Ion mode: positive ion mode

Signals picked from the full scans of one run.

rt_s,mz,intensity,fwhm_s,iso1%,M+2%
4,145.933,2.4e1,4,-,-
6,118.943,1.1e1,6,-,-
8,145.938,3.7e1,7,-,-
8,112.960,1.7e1,12,-,-
10,143.963,2.3e1,8,-,-
11,118.946,1.3e1,7,-,-
16,143.958,1.9e1,7,-,-
17,145.930,2.3e1,10,-,-
18,139.968,1.4e1,6,-,-
20,114.969,1.2e1,4,-,-
23,107.952,1.1e1,9,-,-
24,143.962,2.2e1,13,-,-
26,186.957,2.2e1,6,-,-
28,118.944,1.7e1,6,-,-
30,130.967,3.4e1,5,-,-
32,117.937,2.4e1,9,-,-
34,186.956,1.9e1,3,-,-
35,128.953,3.8e1,14,-,-
35,145.935,2.1e1,5,-,-
36,130.969,3.6e1,10,-,-
38,139.966,1.3e1,3,-,-
38,112.956,1.1e1,5,-,-
39,143.963,2.3e1,3,-,-
39,142.962,1.7e1,6,-,-
41,186.959,1.7e1,7,-,-
42,105.965,1.1e1,3,-,-
42,526.897,4.8e1,3,-,-
42,612.882,4.1e1,3,-,-
42,555.855,3.3e1,2,-,-
42,263.935,2.6e1,4,-,-
42,130.023,2.6e1,4,-,-
42,497.911,2.3e1,3,-,-
43,100.026,4.6e1,4,-,-
43,411.919,3.6e1,3,-,-
43,115.987,2.9e1,4,-,-
43,483.853,2.4e1,3,-,-
43,152.037,1.8e1,4,-,-
43,873.829,1.0e1,2,-,-
43,129.037,5.0e1,4,-,-
43,269.954,4.3e1,3,-,-
43,105.005,3.4e1,4,-,-
43,133.000,3.1e1,4,-,-
43,498.907,2.4e1,4,-,-
43,272.946,1.9e1,3,-,-
44,149.954,2.9e1,3,-,-
44,145.939,1.7e1,3,-,-
46,512.784,5.8e1,3,-,-
46,1066.531,5.4e1,2,-,-
46,1023.537,5.2e1,2,-,-
46,1486.324,4.8e1,2,-,-
46,1141.484,4.3e1,4,-,-
47,1165.459,5.8e1,3,-,-
47,1520.320,5.7e1,2,-,-
47,1107.499,5.2e1,2,-,-
47,1578.292,4.5e1,4,-,-
47,1366.368,5.9e1,3,-,-
47,1075.491,5.6e1,2,-,-
47,1453.326,4.9e1,3,-,-
47,1419.353,4.8e1,3,-,-
47,1356.373,4.4e1,3,-,-
47,1706.232,4.4e1,2,-,-
47,1156.457,4.3e1,2,-,-
47,1335.384,4.0e1,3,-,-
47,1188.460,3.9e1,3,-,-
47,1320.418,3.5e1,3,-,-
48,1359.395,4.2e1,3,-,-
48,1325.396,3.7e1,4,-,-
49,448.748,3.5e1,5,-,-
51,120.066,5.2e1,3,-,-
51,324.112,2.5e1,2,-,-
51,667.801,1.7e1,2,-,-
52,531.878,1.7e1,2,-,-
52,173.025,1.6e1,4,-,-
52,320.963,1.5e1,3,-,-
54,114.975,1.7e1,3,-,-
56,370.077,3.4e1,6,-,-
56,134.046,4.9e1,5,-,-
56,697.223,4.2e1,2,-,-
56,954.207,2.3e1,3,-,-
56,351.076,1.8e1,4,-,-
56,184.076,1.7e1,6,-,-
57,696.219,4.6e1,3,-,-
57,1066.312,4.4e1,3,-,-
57,204.088,4.3e1,3,-,-
57,541.638,4.3e1,4,-,-
57,115.041,3.6e1,5,-,-
57,189.040,2.8e1,2,-,-
57,459.190,2.3e1,3,-,-
57,133.059,2.0e1,3,-,-
57,414.048,4.8e1,4,-,-
57,354.100,2.2e1,3,-,-
57,106.051,1.4e1,6,-,-
58,146.093,4.7e1,3,-,-
58,337.087,4.1e1,4,-,-
58,143.037,1.7e1,3,-,-
58,673.179,4.6e1,3,-,-
58,859.121,3.5e1,3,-,-
59,531.064,3.6e1,5,-,-
60,495.007,5.4e1,5,-,-
60,517.002,4.9e1,5,-,-
60,460.201,5.4e1,3,-,-
61,530.072,1.1e1,3,-,-
61,489.201,1.1e1,2,-,-
61,229.982,1.2e1,5,-,-
62,277.968,5.5e1,4,-,-
63,129.019,1.2e1,8,-,-
64,189.042,1.8e1,9,-,-
65,127.037,1.2e1,7,-,-
65,134.044,1.1e1,6,-,-
65,261.058,1.9e1,4,-,-
65,265.016,1.8e1,4,-,-
66,157.015,3.3e1,13,-,-
66,185.010,2.0e1,4,-,-
66,286.926,1.5e1,5,-,-
66,277.035,3.9e1,5,-,-
66,334.971,2.2e1,4,-,-
66,128.953,1.8e1,11,-,-
66,333.954,1.2e1,5,-,-
67,396.036,1.9e1,11,-,-
67,116.070,1.2e1,6,-,-
67,277.973,5.5e1,3,-,-
67,185.014,3.0e1,5,-,-
67,231.969,1.4e1,5,-,-
68,130.049,2.6e1,6,-,-
68,333.967,1.7e1,7,-,-
68,393.992,1.7e1,5,-,-
69,348.069,2.6e1,5,-,-
69,215.020,1.2e1,2,-,-
70,139.041,2.0e1,5,-,-
70,143.038,1.3e1,4,-,-
70,147.077,2.4e1,5,-,-
70,334.975,1.5e1,2,-,-
71,260.971,1.1e1,5,-,-
71,276.120,5.0e1,7,-,-
71,259.962,1.7e1,12,-,-
72,325.034,1.7e1,4,-,-
73,247.046,4.7e1,5,-,-
73,148.064,2.3e1,5,-,-
73,185.008,1.8e1,4,-,-
74,130.969,2.1e1,14,-,-
75,158.961,3.5e1,6,-,-
75,139.029,1.2e1,5,-,-
76,277.104,3.0e1,3,-,-
76,114.970,1.6e1,4,-,-
77,101.025,1.1e1,4,-,-
78,152.058,3.5e1,4,-,-
78,145.969,2.0e1,5,-,-
78,356.150,2.1e1,4,-,-
78,115.040,2.1e1,7,-,-
79,157.018,2.6e1,5,-,-
79,173.090,1.2e1,4,-,-
79,277.032,5.8e1,3,-,-
79,115.038,1.9e1,14,-,-
80,365.101,2.6e1,8,-,-
80,189.043,1.5e1,7,-,-
80,130.084,1.2e1,5,-,-
80,161.093,4.6e1,3,-,-
80,152.054,1.3e1,4,-,-
81,124.041,3.0e1,3,-,-
81,322.083,1.8e1,6,-,-
81,117.937,1.2e1,9,-,-
81,247.045,3.2e1,7,-,-
82,175.111,1.1e1,4,-,-
83,128.953,2.9e1,11,-,-
83,262.073,1.3e1,4,-,-
83,158.965,4.2e1,14,-,-
83,242.994,3.4e1,3,-,-
84,143.960,1.4e1,8,-,-
85,125.026,1.2e1,3,-,-
86,128.953,2.9e1,5,-,-
86,186.964,1.5e1,2,-,-
86,104.057,2.2e1,5,-,-
86,139.028,1.0e1,3,-,-
87,158.963,3.4e1,7,-,-
87,307.025,1.3e1,4,-,-
87,104.105,1.1e1,8,-,-
87,277.036,2.5e1,7,-,-
87,130.966,2.4e1,13,-,-
89,203.052,1.4e1,7,-,-
89,222.063,5.6e1,2,-,-
89,450.973,5.4e1,3,-,-
89,405.980,5.3e1,3,-,-
89,141.020,4.8e1,3,-,-
89,451.983,2.3e1,5,-,-
90,322.086,5.9e1,5,-,-
90,293.575,4.8e1,3,-,-
90,247.132,4.8e1,3,-,-
90,143.038,4.6e1,3,-,-
90,189.123,2.8e1,3,-,-
90,323.082,1.1e1,5,-,-
90,673.174,3.9e1,6,-,-
90,201.959,3.4e1,8,-,-
90,406.139,2.9e1,4,-,-
90,683.918,2.8e1,2,62,-
91,409.019,5.9e1,4,-,-
91,175.026,5.5e1,3,-,-
91,230.992,5.1e1,3,-,-
91,442.979,4.9e1,3,-,-
91,147.030,4.6e1,4,-,-
91,385.069,1.2e1,5,-,-
91,392.977,1.4e1,5,-,-
92,287.976,2.7e1,5,-,-
92,261.059,3.0e1,2,-,-
92,229.153,2.5e1,5,-,-
93,322.083,2.4e1,3,-,-
93,332.146,1.3e1,4,-,-
94,158.967,3.2e1,5,-,-
94,143.961,1.6e1,7,-,-
95,256.125,1.9e1,7,-,-
95,117.937,1.1e1,8,-,-
97,170.084,1.6e1,4,-,-
99,228.969,4.6e1,3,-,-
99,143.965,1.5e1,5,-,-
101,292.136,1.5e1,4,-,-
103,186.956,1.7e1,5,-,-
103,322.588,1.4e1,6,-,-
104,322.579,1.3e1,5,-,-
107,124.049,1.9e1,2,-,-
107,182.084,1.7e1,8,-,-
109,114.971,1.1e1,9,-,-
110,514.128,4.9e1,3,-,-
110,385.084,2.9e1,2,-,-
110,278.570,1.8e1,7,-,-
110,313.571,1.7e1,4,-,-
110,117.941,1.5e1,4,-,-
110,130.050,3.0e1,10,-,-
110,331.067,3.0e1,2,-,-
110,323.084,2.7e1,4,34,-
111,696.105,1.4e1,3,-,-
111,113.034,5.1e1,5,-,-
112,158.963,5.3e1,21,-,-
112,129.018,1.1e1,6,-,-
113,111.022,1.0e1,4,-,-
113,229.154,2.7e1,6,-,-
114,137.077,2.8e1,3,-,-
114,166.061,4.8e1,3,-,-
114,261.059,2.7e1,3,-,-
114,409.099,2.0e1,4,-,-
114,298.566,1.7e1,3,-,-
114,275.564,1.1e1,6,-,-
114,124.052,1.0e1,3,-,-
115,308.087,2.8e1,5,-,-
115,241.158,2.3e1,8,-,-
115,485.118,1.5e1,3,-,-
117,141.960,4.2e1,5,-,-
117,170.049,2.7e1,3,-,-
117,112.959,1.3e1,5,-,-
117,245.031,1.1e1,4,-,-
117,142.051,1.1e1,5,-,-
117,128.955,3.4e1,5,-,-
117,169.015,2.6e1,3,-,-
118,145.930,1.1e1,6,-,-
121,186.961,2.0e1,12,-,-
121,111.019,1.1e1,8,-,-
121,114.970,1.1e1,9,-,-
123,133.106,5.5e1,3,-,-
123,116.071,1.8e1,4,-,-
125,186.081,1.2e1,4,-,-
125,322.083,1.1e1,4,-,-
128,346.117,5.8e1,4,-,-
128,113.965,4.7e1,22,-,-
128,241.155,1.5e1,4,-,-
128,184.064,1.5e1,3,-,-
129,141.962,5.1e1,19,-,-
130,422.114,1.5e1,3,-,-
131,145.934,1.8e1,7,-,-
132,158.007,1.2e1,3,-,-
132,111.020,2.0e1,6,-,-
132,115.966,1.1e1,4,-,-
133,186.956,2.6e1,7,-,-
133,568.144,2.3e1,4,-,-
139,111.025,1.8e1,13,-,-
140,538.129,2.2e1,4,-,-
140,388.215,1.1e1,4,-,-
141,189.124,2.6e1,2,-,-
141,141.960,5.4e1,10,-,-
143,128.953,4.8e1,69,-,-
143,145.934,1.3e1,4,-,-
144,114.970,1.4e1,8,-,-
145,145.929,1.4e1,4,-,-
145,117.961,1.1e1,6,-,-
148,169.055,2.2e1,4,-,-
150,117.938,1.1e1,10,-,-
153,130.969,5.2e1,47,-,-
154,131.050,5.5e1,3,-,-
156,112.959,1.1e1,7,-,-
157,137.060,2.1e1,4,-,-
157,137.067,1.6e1,4,-,-
159,145.935,1.6e1,11,-,-
159,158.004,1.2e1,4,-,-
160,384.115,5.3e1,4,-,-
161,203.138,2.9e1,3,-,-
161,261.042,1.9e1,3,-,-
161,371.011,1.7e1,2,-,-
161,120.082,1.4e1,4,-,-
162,114.975,1.3e1,6,-,-
164,111.985,1.6e1,5,-,-
164,404.154,2.7e1,3,-,-
165,158.003,1.6e1,8,-,-
166,111.024,2.6e1,4,-,-
168,113.966,5.9e1,41,-,-
168,130.967,5.2e1,11,-,-
168,219.051,5.0e1,3,-,-
170,130.969,6.0e1,27,7,-
172,203.140,5.8e1,2,-,-
172,132.103,1.3e1,4,-,-
172,112.959,1.1e1,12,-,-
173,219.050,5.6e1,4,-,-
173,233.154,3.5e1,2,-,-
173,259.045,5.1e1,3,-,-
175,139.988,1.1e1,4,-,-
177,135.104,1.2e1,3,-,-
179,332.215,1.4e1,4,-,-
180,110.017,1.2e1,5,-,-
181,158.008,1.4e1,6,-,-
182,261.131,1.9e1,5,-,-
183,130.971,5.0e1,5,-,-
183,298.099,4.6e1,3,-,-
183,158.004,1.1e1,6,-,-
184,317.122,2.3e1,4,-,-
186,231.174,2.6e1,5,-,-
186,128.954,4.2e1,20,-,-
186,231.170,2.1e1,4,-,-
188,229.154,3.0e1,7,-,-
189,186.960,2.7e1,19,-,-
189,115.965,1.2e1,12,-,-
189,114.969,1.1e1,9,-,-
190,449.207,4.9e1,5,-,-
190,110.019,1.5e1,7,-,-
190,145.930,1.1e1,7,-,-
192,100.508,1.2e1,5,-,-
194,192.067,2.7e1,3,-,-
195,307.170,4.1e1,4,-,-
195,207.065,1.6e1,2,-,-
195,158.001,1.5e1,3,-,-
196,186.962,2.5e1,4,-,-
198,128.951,4.6e1,9,-,-
199,141.961,4.6e1,52,-,-
199,111.983,1.7e1,8,-,-
201,261.145,3.7e1,3,-,-
202,757.218,2.4e1,2,-,-
202,111.022,2.8e1,11,-,-
202,222.117,1.5e1,4,-,-
203,205.090,1.3e1,3,-,-
204,552.243,1.2e1,3,-,-
205,599.169,1.6e1,3,-,-
206,551.919,1.3e1,4,-,-
208,186.960,3.4e1,25,-,-
209,147.048,1.3e1,3,-,-
209,110.019,1.1e1,7,-,-
210,113.963,5.4e1,5,-,-
211,130.968,5.7e1,20,-,-
212,115.968,1.3e1,4,-,-
213,158.000,1.3e1,4,-,-
213,111.019,2.7e1,13,-,-
214,347.137,5.8e1,3,-,-
214,114.972,1.4e1,5,-,-
215,219.072,1.1e1,2,-,-
215,439.188,2.7e1,3,-,-
215,457.109,2.1e1,5,-,-
215,743.201,2.0e1,4,-,-
217,338.548,1.9e1,4,-,-
217,634.554,1.8e1,3,-,-
218,115.967,1.3e1,9,-,-
218,597.144,2.1e1,3,-,-
218,693.074,1.9e1,3,-,-
218,318.031,1.7e1,2,-,-
218,130.162,1.4e1,3,-,-
218,339.546,1.2e1,4,-,-
219,156.967,1.0e1,6,-,-
219,158.006,1.5e1,9,-,-
221,727.214,1.8e1,4,-,-
221,110.019,1.5e1,3,-,-
221,177.055,2.0e1,4,-,-
221,114.972,1.6e1,5,-,-
223,111.982,1.7e1,5,-,-
224,243.047,1.4e1,4,-,-
224,139.026,1.1e1,4,-,-
225,145.935,1.2e1,7,-,-
226,130.969,5.4e1,66,-,-
226,154.991,1.3e1,4,-,-
226,112.017,1.2e1,7,-,-
226,141.961,4.0e1,33,-,-
226,637.126,1.2e1,2,-,-
229,111.986,1.3e1,11,-,-
229,1215.218,3.5e1,2,-,-
229,681.067,2.8e1,7,-,-
230,608.107,4.5e1,2,-,-
230,1162.296,3.4e1,2,-,-
230,614.146,2.8e1,7,-,-
230,1214.214,2.3e1,2,-,-
230,607.602,2.8e1,5,-,-
230,583.653,1.4e1,4,-,-
231,115.968,1.2e1,8,-,-
232,727.205,4.1e1,2,-,-
233,318.032,1.6e1,3,-,-
233,580.606,1.5e1,3,-,-
233,924.637,1.4e1,6,-,-
233,579.137,5.3e1,5,-,-
233,636.084,1.8e1,3,-,-
